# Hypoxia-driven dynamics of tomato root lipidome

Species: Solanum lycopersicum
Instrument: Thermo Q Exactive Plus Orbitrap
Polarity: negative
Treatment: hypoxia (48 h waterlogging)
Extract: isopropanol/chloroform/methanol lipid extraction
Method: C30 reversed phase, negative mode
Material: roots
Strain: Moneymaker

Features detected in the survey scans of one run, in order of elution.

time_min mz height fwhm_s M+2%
13.11 888.440 9.2e4 16 -
13.11 577.447 7.5e4 10 -
13.11 112.980 6.4e4 21 -
13.14 831.530 1.5e5 9 -
13.14 886.439 9.2e4 15 -
13.14 127.039 8.1e4 48 -
13.15 760.558 2.0e5 11 17
13.15 852.576 9.2e4 15 -
13.18 887.439 1.1e5 19 -
13.21 767.531 1.2e5 12 -
13.21 843.530 7.6e4 9 -
13.26 595.422 3.2e5 12 9
13.26 666.493 1.3e5 9 -
13.28 224.880 1.1e5 43 -
13.28 158.968 7.5e4 13 -
13.28 752.537 6.2e4 8 -
13.31 771.519 2.7e5 14 -
13.31 756.519 2.3e5 11 9
13.33 596.490 6.2e5 14 -
13.33 710.467 4.5e5 9 -
13.33 664.478 1.9e5 11 -
13.33 112.980 1.0e5 8 -
13.33 768.518 7.5e4 13 -
13.36 707.488 1.9e5 13 -
13.39 704.525 6.4e4 11 -
13.41 835.559 1.3e5 11 -
13.41 187.888 7.5e4 50 -
13.47 127.039 8.3e4 6 -
13.47 158.967 7.2e4 13 -
13.49 973.611 5.4e5 11 17
13.49 145.050 3.8e5 51 -
13.49 776.545 3.4e5 13 12
13.49 756.564 2.9e5 11 12
13.49 112.980 1.3e5 19 -
13.49 870.541 8.2e4 13 -
13.52 133.922 4.9e5 22 -
13.52 798.529 1.1e5 16 -
13.55 721.504 1.4e5 8 -
13.55 680.488 1.0e5 11 -
13.55 159.893 6.8e4 22 -
13.58 873.550 6.6e4 18 36
13.60 683.466 4.6e5 24 12
13.60 772.514 4.6e5 13 12
13.60 216.853 2.9e5 40 -
13.60 259.901 2.5e5 18 -
13.60 739.541 2.1e5 13 -
13.60 136.890 1.6e5 18 -
13.60 158.981 1.3e5 26 -
13.60 201.859 1.3e5 16 -
13.60 781.548 1.2e5 8 -
13.60 484.250 1.2e5 11 -
13.60 439.252 1.2e5 10 -
13.60 840.472 9.6e4 8 -
13.60 218.878 9.5e4 45 -
13.60 118.931 8.7e4 23 -
13.60 334.855 8.5e4 18 -
13.60 158.908 8.1e4 26 -
13.60 160.990 7.8e4 24 -
13.60 439.416 7.3e4 16 -
13.60 385.333 6.4e4 10 -
13.60 146.938 6.1e4 32 -
13.60 193.931 6.0e4 37 -
13.63 786.574 2.2e5 15 12
13.63 112.988 1.5e5 35 -
13.63 158.968 1.4e5 21 -
13.63 158.969 1.3e5 10 -
13.63 159.039 8.6e4 21 -
13.63 156.894 7.1e4 41 -
13.63 115.960 7.1e4 26 -
13.63 274.896 6.8e4 16 -
13.66 793.515 4.1e5 15 18
13.66 336.856 1.1e5 16 -
13.66 158.910 7.1e4 22 -
13.66 115.961 6.2e4 30 -
13.66 115.879 6.2e4 16 -
13.68 133.922 5.9e5 16 -
13.68 784.514 5.5e5 13 -
13.68 130.928 2.9e5 35 -
13.68 764.523 2.6e5 11 13
13.68 643.179 1.8e5 19 -
13.68 118.935 1.4e5 34 -
13.68 709.482 1.3e5 26 -
13.68 128.927 1.1e5 21 -
13.68 115.924 1.0e5 35 -
13.68 653.512 9.8e4 6 -
13.68 999.627 8.0e4 10 -
13.68 437.206 7.3e4 18 -
13.68 330.857 7.1e4 18 -
13.68 160.935 7.1e4 18 -
13.68 116.932 6.5e4 11 -
13.68 267.160 6.0e4 42 -
13.71 200.858 5.6e5 18 -
13.71 114.933 4.7e5 26 -
13.71 101.932 4.6e5 37 -
13.71 142.928 4.2e5 35 -
13.71 100.925 3.6e5 24 -
13.71 145.930 3.2e5 26 -
13.71 199.850 2.0e5 16 -
13.71 303.899 1.6e5 18 -
13.71 102.931 1.3e5 26 -
13.71 342.855 1.3e5 16 -
13.71 101.923 1.1e5 23 -
13.71 101.940 1.1e5 24 -
13.71 256.906 1.1e5 18 -
13.71 597.189 1.1e5 13 -
13.71 221.878 9.8e4 48 -
13.71 341.858 9.7e4 24 -
13.71 333.856 8.3e4 16 -
13.71 119.923 7.2e4 16 -
13.71 260.899 6.4e4 21 -
13.71 662.477 6.0e4 10 -
13.74 189.920 4.9e5 26 -
13.74 131.914 2.0e5 24 -
13.74 160.917 1.9e5 21 -
13.74 112.945 1.2e5 22 -
13.74 226.978 1.1e5 21 -
13.74 162.892 1.1e5 40 -
13.74 173.925 8.9e4 38 -
13.74 228.906 7.6e4 22 -
13.74 159.041 7.3e4 27 -
13.74 157.900 6.9e4 24 -
13.74 217.854 6.3e4 61 -
13.74 335.856 6.0e4 8 -
13.76 761.525 2.5e5 18 -
13.76 112.989 1.4e5 11 -
13.76 213.910 8.4e4 19 -
13.76 206.972 6.8e4 27 -
13.76 819.530 6.5e4 10 -
13.76 176.912 6.2e4 15 -
13.79 774.574 1.1e5 16 -
13.79 475.380 8.8e4 15 -
13.82 764.546 3.4e5 12 -
13.84 618.511 7.8e4 11 -
13.92 756.519 1.3e5 14 18
13.94 950.491 6.6e4 17 -
13.96 742.543 1.6e5 5 -
13.97 951.490 1.1e5 16 30
13.97 733.504 6.7e4 21 -
13.99 870.549 6.3e4 14 -
14.00 592.435 9.2e4 15 -
14.00 771.517 8.6e4 8 -
14.05 513.395 1.1e5 8 -
14.05 612.522 6.3e4 12 -
14.08 891.545 1.0e5 8 -
14.08 767.532 9.0e4 9 -
14.11 106.848 1.1e5 8 -
14.11 610.505 9.2e4 11 -
14.13 116.920 5.4e5 14 -
14.13 673.473 2.2e5 27 -
14.13 797.542 9.8e4 12 24
14.13 743.487 8.8e4 27 -
14.20 840.577 8.1e4 13 -
14.22 397.369 6.0e5 13 4
14.22 716.515 1.2e5 13 -
14.22 565.510 1.1e5 11 35
14.22 977.506 6.1e4 11 26
14.25 529.531 1.5e5 13 -
14.25 113.023 1.4e5 20 -
14.25 592.529 7.4e4 14 -
14.27 600.521 3.7e5 13 8
14.27 642.520 1.5e5 11 -
14.27 668.509 7.7e4 14 -
14.27 688.515 6.7e4 6 -
14.27 687.522 6.5e4 16 -
14.29 987.627 3.5e5 10 19
14.29 717.472 3.1e5 28 13
14.29 812.546 1.5e5 16 18
14.29 735.519 6.7e4 9 -
14.32 786.574 2.0e5 9 -
14.32 112.988 9.0e4 23 -
14.34 580.495 5.6e5 12 8
14.34 697.482 5.1e5 15 13
14.34 113.925 4.1e5 33 -
14.34 112.945 1.0e5 14 -
14.34 648.482 1.0e5 11 -
14.34 101.923 7.1e4 17 -
14.34 112.998 6.4e4 46 -
14.37 145.922 5.2e5 30 -
14.37 258.901 3.6e5 8 -
14.37 114.933 3.1e5 29 -
14.37 861.550 2.7e5 16 19
14.37 189.920 2.6e5 22 -
14.37 200.858 2.0e5 8 -
14.37 694.473 1.9e5 8 -
14.37 118.923 1.8e5 23 -
14.37 112.980 1.2e5 21 -
14.37 114.989 1.0e5 21 -
14.37 158.981 9.1e4 10 -
14.37 259.901 9.0e4 6 -
14.37 158.968 8.2e4 22 -
14.37 102.931 7.6e4 21 -
14.37 173.925 7.1e4 17 -
14.37 226.978 7.1e4 11 -
14.37 342.855 7.0e4 14 -
14.37 128.927 6.8e4 10 -
14.37 118.931 6.1e4 18 -
14.40 134.893 2.3e5 23 -
14.40 145.930 2.1e5 11 -
14.40 807.530 1.9e5 10 -
14.40 112.981 1.3e5 30 -
14.40 643.179 1.2e5 8 -
14.40 160.917 1.1e5 12 -
14.40 162.892 7.8e4 36 -
14.40 136.890 6.7e4 23 -
14.43 796.598 8.8e4 14 -
14.45 453.432 6.4e4 12 -
14.48 598.505 1.0e5 12 -
14.48 455.374 6.4e4 14 -
14.51 676.493 8.9e4 15 -
14.52 160.892 6.2e4 28 -
14.54 854.592 2.0e5 13 12
14.54 219.878 1.4e5 26 -
14.54 221.878 8.8e4 23 -
14.54 845.546 7.4e4 7 -
14.54 781.573 6.0e4 8 -
14.57 782.496 6.3e4 15 -
14.58 863.438 1.9e5 15 -
14.58 815.436 1.5e5 11 -
14.58 862.439 1.1e5 17 -
14.58 224.880 8.8e4 21 -
14.59 216.879 1.3e5 27 -
14.59 218.877 7.4e4 26 -
14.59 715.130 7.2e4 12 -
14.61 178.628 6.4e4 14 -
14.61 713.895 6.0e4 9 -
14.62 814.434 2.3e5 11 -
14.62 864.439 1.2e5 17 -
14.68 778.561 1.1e5 8 -
14.68 777.589 5.9e4 17 -
14.72 145.050 3.4e5 16 -
14.74 112.981 6.7e4 6 -
14.76 773.534 5.3e5 13 12
14.76 965.506 6.7e4 9 30
14.77 702.508 1.7e5 13 15
14.79 145.050 3.2e5 7 -
14.83 800.545 2.8e5 14 -
14.87 975.627 6.2e5 10 20
14.87 112.980 1.2e5 10 -
14.89 158.967 6.5e4 19 -
14.91 566.479 1.9e5 13 -
14.93 987.627 2.7e5 10 20
14.95 804.577 1.1e5 10 -
14.98 608.526 6.2e4 10 -
15.00 698.485 9.8e4 27 -
15.03 134.893 3.2e5 17 -
15.03 193.038 6.9e4 92 -
15.03 193.931 6.7e4 35 -
15.05 146.922 3.4e5 90 -
15.05 708.546 1.6e5 12 -
15.05 443.353 1.5e5 12 -
15.05 127.039 9.5e4 64 -
15.05 582.511 8.2e4 11 -
15.08 837.574 1.6e5 13 22
15.08 112.980 1.6e5 15 -
15.08 112.944 1.1e5 25 -
15.08 614.537 8.4e4 11 -
15.11 113.988 5.5e5 15 -
15.11 112.946 1.1e5 41 -
15.11 102.931 1.1e5 39 -
15.11 145.926 8.8e4 39 -
15.11 113.025 6.5e4 19 -
15.13 766.540 5.5e5 11 15
15.13 341.857 1.2e5 24 -
15.13 158.968 1.0e5 18 -
15.13 112.998 9.1e4 31 -
15.13 190.921 6.0e4 24 -
15.16 160.917 1.6e5 19 -
15.16 112.980 1.6e5 39 -
15.16 303.899 1.4e5 16 -
15.16 112.988 1.3e5 49 -
15.16 799.558 1.1e5 8 -
15.16 226.978 1.0e5 23 -
15.16 695.466 1.0e5 32 -
15.16 201.858 9.8e4 16 -
15.16 115.915 8.2e4 17 -
15.16 115.923 8.0e4 21 -
15.16 112.990 7.6e4 46 -
15.16 669.451 7.2e4 26 -
15.16 228.906 6.8e4 16 -
15.16 160.935 6.7e4 14 -
15.16 115.879 6.4e4 27 -
15.16 333.856 6.2e4 21 -
15.19 133.922 5.5e5 21 -
15.19 142.928 4.3e5 35 -
15.19 145.050 3.7e5 40 -
15.19 200.858 3.7e5 19 -
15.19 117.918 3.7e5 20 -
15.19 130.928 2.4e5 39 -
15.19 594.511 2.2e5 10 -
15.19 199.850 1.6e5 16 -
15.19 134.921 1.5e5 25 -
15.19 708.489 1.3e5 10 -
15.19 342.855 1.3e5 23 -
15.19 711.497 1.1e5 16 -
15.19 597.189 1.1e5 16 -
15.19 128.927 1.0e5 36 -
15.19 731.488 1.0e5 25 -
15.19 437.206 9.7e4 14 -
15.19 256.906 7.9e4 14 -
15.19 144.959 7.8e4 20 -
15.19 160.990 7.3e4 35 -
15.19 407.169 6.7e4 14 -
15.19 274.896 6.2e4 18 -
15.21 643.179 2.3e5 18 18
15.21 259.901 1.8e5 14 -
15.21 113.023 1.7e5 21 -
15.21 158.968 1.1e5 35 -
15.21 158.969 1.1e5 11 -
15.21 158.981 1.1e5 41 -
15.21 101.923 9.9e4 38 -
15.21 115.924 8.9e4 39 -
15.21 447.385 8.1e4 10 -
15.21 115.915 7.7e4 28 -
15.21 118.931 7.4e4 39 -
15.21 975.627 6.9e4 10 -
15.21 158.908 6.7e4 22 -
15.21 513.452 6.6e4 10 -
15.24 118.935 1.3e5 39 -
15.27 158.980 8.1e4 25 -
15.27 519.406 7.0e4 11 -
15.27 726.499 6.0e4 13 -
15.29 553.484 5.0e5 13 8
15.29 612.521 8.7e4 13 -
15.32 653.406 2.9e5 13 13
15.32 699.412 2.5e5 13 9
15.32 551.469 1.1e5 11 -
15.32 877.453 1.0e5 14 -
15.32 728.591 8.1e4 11 -
15.32 876.456 7.3e4 14 -
15.35 773.534 2.5e5 16 12
15.35 467.447 1.9e5 13 -
15.35 384.263 8.7e4 32 -
15.35 828.449 7.6e4 13 -
15.37 465.431 1.2e5 11 -
15.37 770.535 7.6e4 13 -
15.40 146.922 3.1e5 21 -
15.40 951.514 2.6e5 11 45
15.40 778.561 2.3e5 13 11
15.42 702.508 4.7e5 13 9
15.42 567.382 3.4e5 11 32
15.45 134.893 4.1e5 21 -
15.45 136.890 1.4e5 35 -
15.45 937.612 9.8e4 10 -
15.45 954.660 8.5e4 13 37
15.45 157.900 7.4e4 33 -
15.45 334.855 6.0e4 8 -
15.45 186.887 6.0e4 44 -
15.48 761.534 5.9e5 11 14
15.48 582.511 2.0e5 13 9
15.48 216.879 1.5e5 42 -
15.48 766.540 1.3e5 11 -
15.48 224.880 1.1e5 42 -
15.48 336.856 1.0e5 8 -
15.48 696.490 9.0e4 8 -
15.48 213.910 8.7e4 34 -
15.48 115.915 6.8e4 8 -
15.51 875.566 6.9e4 13 -
15.53 799.558 5.2e5 11 14
15.59 112.998 8.9e4 18 -
15.59 523.356 7.6e4 11 46
15.59 248.960 6.9e4 27 -
15.61 842.592 4.5e5 13 16
15.61 431.353 1.4e5 12 -
15.68 601.344 3.6e5 11 58
15.68 788.547 1.3e5 15 -
15.68 787.552 1.2e5 14 -
15.70 113.988 4.2e5 6 -
15.72 963.627 5.0e5 12 14
15.72 863.566 7.9e4 13 -
15.74 825.574 5.2e5 11 15
15.74 587.469 4.1e5 13 8
15.78 112.998 8.0e4 10 -
15.81 146.922 3.2e5 40 -
15.85 479.374 9.8e4 17 -
15.85 800.545 7.1e4 14 -
15.88 116.920 6.3e5 5 -
15.88 979.522 7.4e4 12 -
15.91 551.199 1.0e5 46 -
15.93 894.608 6.4e4 8 -
15.95 547.362 5.7e5 22 6
15.95 989.642 3.3e5 10 17
15.98 812.546 6.2e5 14 -
15.98 690.508 3.4e5 9 10
15.98 156.894 8.5e4 25 -
16.01 133.922 5.4e5 11 -
16.01 145.050 3.6e5 37 -
16.01 749.534 3.3e5 9 12
16.01 593.352 2.4e5 12 13
16.01 112.946 1.4e5 8 -
16.01 257.909 7.9e4 21 -
16.01 112.998 7.0e4 14 -
16.01 115.879 6.5e4 17 -
16.04 226.978 1.8e5 16 -
16.04 218.878 1.2e5 23 -
16.04 136.890 1.1e5 11 -
16.04 437.206 1.0e5 20 -
16.04 160.892 1.0e5 19 -
16.04 159.893 9.6e4 21 -
16.04 115.923 7.9e4 16 -
16.04 330.857 7.9e4 10 -
